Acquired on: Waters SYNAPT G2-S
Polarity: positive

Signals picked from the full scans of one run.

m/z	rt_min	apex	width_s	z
218.995	3.94	6.5e2	44	-
152.014	3.94	6.2e2	22	-
312.945	3.94	5.4e2	20	-
139.041	3.94	5.1e2	33	-
206.060	3.94	4.6e2	33	-
277.036	3.95	1.8e3	21	-
229.126	3.95	1.4e3	20	-
319.026	3.95	1.2e3	39	-
244.085	3.95	9.4e2	12	-
305.083	3.95	4.6e2	13	-
354.024	3.95	4.5e2	19	-
238.014	3.95	4.5e2	15	-
342.991	3.95	4.0e2	11	-
187.977	3.97	9.8e2	85	-
247.075	3.97	9.7e2	19	-
273.007	3.97	8.9e2	7	-
241.067	3.97	6.3e2	7	-
263.991	3.97	5.7e2	10	-
245.051	3.97	5.7e2	20	-
236.014	3.97	5.6e2	12	-
240.026	3.97	4.5e2	7	-
154.982	3.97	4.5e2	45	-
166.962	3.97	4.4e2	22	-
297.039	3.97	4.4e2	6	-
178.010	3.97	4.2e2	14	-
169.097	3.99	8.8e2	15	-
319.033	3.99	7.6e2	22	-
365.104	3.99	6.7e2	33	-
305.116	3.99	6.6e2	9	-
303.104	3.99	5.3e2	37	-
182.041	3.99	4.7e2	8	-
287.109	4.00	4.1e3	10	-
263.113	4.00	1.0e3	11	-
375.123	4.00	8.3e2	8	-
191.000	4.00	7.5e2	19	-
321.146	4.00	4.7e2	7	-
247.081	4.00	4.4e2	21	-
296.018	4.02	6.6e2	33	-
134.983	4.02	5.5e2	19	-
245.033	4.02	5.5e2	17	-
247.115	4.04	1.4e3	13	-
236.924	4.04	7.4e2	8	-
234.985	4.04	5.5e2	9	-
363.056	4.04	4.8e2	15	-
140.987	4.04	4.6e2	31	-
126.948	4.06	1.1e3	88	-
180.998	4.06	1.0e3	35	-
290.129	4.06	9.9e2	7	-
322.971	4.06	6.4e2	17	-
230.983	4.06	5.6e2	19	-
304.955	4.06	5.5e2	9	-
130.009	4.06	5.0e2	10	-
240.998	4.06	4.6e2	10	-
116.013	4.06	4.4e2	11	-
335.121	4.06	4.3e2	5	-
267.011	4.06	4.1e2	7	-
131.018	4.08	1.2e3	83	-
327.056	4.08	7.7e2	9	-
205.001	4.08	7.0e2	10	-
170.535	4.08	5.8e2	44	-
183.011	4.10	6.5e2	33	-
305.050	4.10	5.1e2	10	-
250.948	4.10	5.0e2	9	-
234.005	4.10	4.7e2	18	-
212.034	4.10	4.0e2	37	-
393.172	4.12	1.5e3	26	-
249.990	4.12	6.7e2	33	-
129.003	4.12	5.3e2	6	-
141.958	4.12	4.2e2	6	-
321.151	4.14	1.4e3	8	-
277.033	4.14	8.0e2	14	-
105.013	4.14	7.1e2	43	-
261.022	4.14	5.7e2	43	-
189.074	4.14	5.2e2	24	-
214.955	4.14	4.2e2	15	-
304.956	4.15	7.4e2	28	-
241.068	4.15	7.4e2	9	-
152.986	4.15	7.2e2	41	-
331.101	4.15	5.7e2	13	-
227.040	4.15	4.0e2	18	-
325.070	4.17	1.1e3	25	-
327.059	4.17	9.6e2	40	-
307.062	4.17	7.2e2	10	-
261.072	4.17	7.0e2	8	-
122.013	4.17	6.8e2	40	-
250.959	4.17	6.7e2	12	-
204.981	4.17	5.6e2	9	-
140.038	4.17	5.3e2	91	-
141.031	4.17	4.5e2	44	-
260.033	4.17	4.1e2	26	-
214.056	4.19	6.6e2	45	-
177.046	4.19	5.9e2	8	-
318.033	4.19	5.4e2	16	-
243.955	4.19	5.4e2	22	-
187.028	4.19	4.7e2	19	-
208.996	4.20	9.4e2	36	-
229.981	4.20	9.1e2	12	-
214.988	4.20	5.7e2	20	-
236.023	4.20	4.7e2	10	-
428.951	4.20	4.2e2	10	-
